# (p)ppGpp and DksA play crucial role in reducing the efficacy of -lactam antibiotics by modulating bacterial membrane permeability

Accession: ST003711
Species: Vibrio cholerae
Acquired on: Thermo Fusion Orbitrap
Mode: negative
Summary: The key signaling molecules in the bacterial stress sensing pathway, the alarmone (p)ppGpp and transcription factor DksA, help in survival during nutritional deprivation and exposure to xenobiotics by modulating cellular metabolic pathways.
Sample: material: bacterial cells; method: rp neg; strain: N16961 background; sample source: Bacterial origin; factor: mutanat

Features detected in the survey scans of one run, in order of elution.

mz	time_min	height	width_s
208.936	4.39	7.7e3	28
136.863	4.39	7.6e3	32
584.174	4.42	3.4e4	18
610.630	4.42	1.8e4	19
91.014	4.42	1.6e4	18
440.088	4.42	6.0e3	14
162.940	4.42	5.6e3	57
173.045	4.42	4.9e3	42
186.898	4.42	3.8e3	27
146.944	4.42	3.2e3	27
573.669	4.45	1.9e4	7
165.032	4.45	1.9e4	9
180.034	4.45	1.3e4	5
136.892	4.45	4.3e3	16
187.061	4.45	3.5e3	12
346.162	4.48	2.3e4	9
90.774	4.48	4.9e3	16
141.019	4.48	4.7e3	48
587.666	4.48	4.6e3	7
123.946	4.48	4.0e3	18
468.054	4.51	8.5e3	7
113.926	4.51	4.1e3	32
90.952	4.51	3.1e3	21
186.934	4.51	2.6e3	21
91.235	4.54	6.0e3	25
471.065	4.54	5.3e3	11
323.900	4.54	4.6e3	30
76.012	4.54	4.4e3	23
191.014	4.54	4.1e3	39
124.040	4.54	3.9e3	21
433.837	4.54	3.5e3	25
287.089	4.56	2.6e4	7
470.563	4.56	2.4e4	7
409.006	4.56	1.8e4	16
286.177	4.56	8.8e3	9
173.550	4.56	6.1e3	14
444.467	4.56	4.6e3	19
488.829	4.56	3.9e3	21
528.843	4.56	3.9e3	28
191.932	4.56	3.3e3	16
179.035	4.59	6.6e3	18
159.103	4.59	5.5e3	274
98.956	4.59	4.2e3	12
456.879	4.59	4.1e3	19
303.896	4.59	3.4e3	14
819.020	4.59	3.3e3	14
158.847	4.59	3.2e3	18
383.052	4.62	1.2e4	21
136.863	4.62	8.7e3	7
324.881	4.62	7.4e3	137
450.119	4.62	7.2e3	11
140.035	4.62	3.7e3	19
176.960	4.62	3.5e3	21
143.108	4.62	3.4e3	27
90.953	4.62	3.3e3	18
114.990	4.65	8.3e3	46
602.672	4.68	2.3e4	7
208.937	4.68	8.4e3	27
340.900	4.68	4.2e3	25
204.925	4.68	3.5e3	28
420.869	4.68	3.3e3	34
136.863	4.71	7.9e3	7
174.828	4.71	6.5e3	64
475.838	4.71	4.2e3	11
153.868	4.71	3.9e3	23
259.001	4.71	3.6e3	23
385.868	4.71	3.0e3	16
113.061	4.74	5.8e3	37
507.876	4.74	5.5e3	50
320.886	4.74	5.3e3	196
223.963	4.74	4.3e3	87
547.857	4.74	3.5e3	19
257.955	4.74	2.9e3	21
633.217	4.77	1.8e4	7
327.118	4.77	1.0e4	12
316.875	4.77	3.6e3	25
408.887	4.77	3.5e3	14
217.850	4.77	3.5e3	9
385.874	4.77	3.3e3	19
136.893	4.77	3.2e3	28
90.993	4.80	1.8e4	34
91.015	4.80	1.2e4	19
587.996	4.80	7.0e3	11
546.076	4.80	6.7e3	11
136.863	4.80	6.5e3	7
442.554	4.80	4.3e3	11
142.975	4.80	3.4e3	19
561.540	4.83	2.2e4	23
201.125	4.83	2.1e4	5
118.992	4.83	4.8e3	99
189.871	4.83	4.6e3	16
134.988	4.83	4.3e3	23
438.874	4.83	3.9e3	12
472.103	4.86	2.6e4	7
245.114	4.86	8.1e3	11
361.872	4.86	5.3e3	46
262.912	4.86	3.7e3	73
144.943	4.86	3.7e3	32
123.946	4.86	3.4e3	19
250.145	4.86	3.0e3	35
148.919	4.89	8.0e3	98
530.867	4.89	5.0e3	28
330.899	4.89	4.3e3	28
179.981	4.89	4.3e3	19
169.051	4.89	4.1e3	7
168.949	4.89	3.4e3	71
296.890	4.89	3.4e3	55
220.845	4.89	2.9e3	18
133.014	4.89	2.8e3	18
68.996	4.92	4.0e3	18
197.808	4.95	2.3e4	11
195.811	4.95	2.1e4	9
495.603	4.95	2.1e4	5
163.038	4.95	1.5e4	7
172.830	4.95	1.4e4	96
197.852	4.95	1.0e4	66
177.040	4.95	4.0e3	14
199.850	4.95	3.4e3	19
334.880	4.95	3.3e3	32
112.040	4.95	3.2e3	37
475.837	4.95	2.8e3	18
170.833	4.98	2.5e4	277
168.836	4.98	1.7e4	137
90.992	4.98	1.2e4	12
136.863	4.98	7.7e3	12
169.834	4.98	7.4e3	14
269.838	4.98	5.5e3	57
271.835	4.98	3.9e3	28
159.982	4.98	3.7e3	23
198.936	4.98	3.5e3	34
219.863	4.98	3.5e3	27
163.847	4.98	3.0e3	51
302.991	4.98	2.9e3	21
91.014	5.01	1.6e4	37
147.970	5.01	5.7e3	55
91.235	5.01	5.2e3	14
181.947	5.01	3.4e3	12
187.061	5.04	5.9e3	39
544.226	5.04	5.1e3	7
208.932	5.04	3.0e3	18
211.915	5.04	3.0e3	25
218.989	5.04	2.9e3	14
208.937	5.07	8.9e3	16
219.952	5.07	6.2e3	243
433.837	5.07	4.2e3	41
507.876	5.07	3.2e3	14
454.032	5.10	2.0e4	7
90.994	5.10	1.5e4	23
201.889	5.10	4.7e3	145
163.929	5.10	4.6e3	62
357.873	5.10	4.0e3	50
159.986	5.10	4.0e3	16
438.874	5.10	4.0e3	18
617.225	5.10	3.5e3	60
528.843	5.10	3.1e3	11
329.849	5.10	2.7e3	12
409.073	5.13	3.2e4	7
325.092	5.13	1.9e4	7
323.089	5.13	1.5e4	7
90.994	5.13	4.7e3	19
313.881	5.13	4.1e3	12
129.056	5.15	3.2e4	80
171.012	5.15	1.4e4	7
325.862	5.15	1.4e4	330
171.103	5.15	4.8e3	76
324.943	5.15	4.1e3	41
172.958	5.15	3.9e3	25
143.108	5.15	3.0e3	12
377.072	5.18	3.0e4	5
91.235	5.18	6.4e3	30
135.031	5.18	4.6e3	16
90.953	5.18	3.6e3	43
254.990	5.18	3.2e3	21
227.140	5.21	2.0e4	7
392.868	5.21	7.0e3	183
169.051	5.21	4.6e3	14
488.829	5.21	3.4e3	16
91.014	5.24	1.3e4	14
174.829	5.24	5.5e3	67
187.934	5.24	4.0e3	39
98.956	5.24	3.9e3	25
365.849	5.24	3.2e3	46
430.012	5.27	1.8e4	18
144.066	5.27	1.3e4	46
772.193	5.27	1.2e4	9
300.193	5.27	9.2e3	9
207.976	5.27	5.0e3	41
141.868	5.27	4.8e3	28
161.850	5.27	4.6e3	28
289.934	5.27	4.3e3	32
85.029	5.27	3.4e3	21
587.996	5.27	3.2e3	7
547.857	5.27	3.2e3	23
281.854	5.27	3.1e3	14
130.944	5.30	3.1e4	87
114.990	5.30	7.4e3	23
124.040	5.30	4.0e3	32
253.827	5.30	3.8e3	12
155.035	5.30	3.6e3	21
196.944	5.30	2.7e3	18
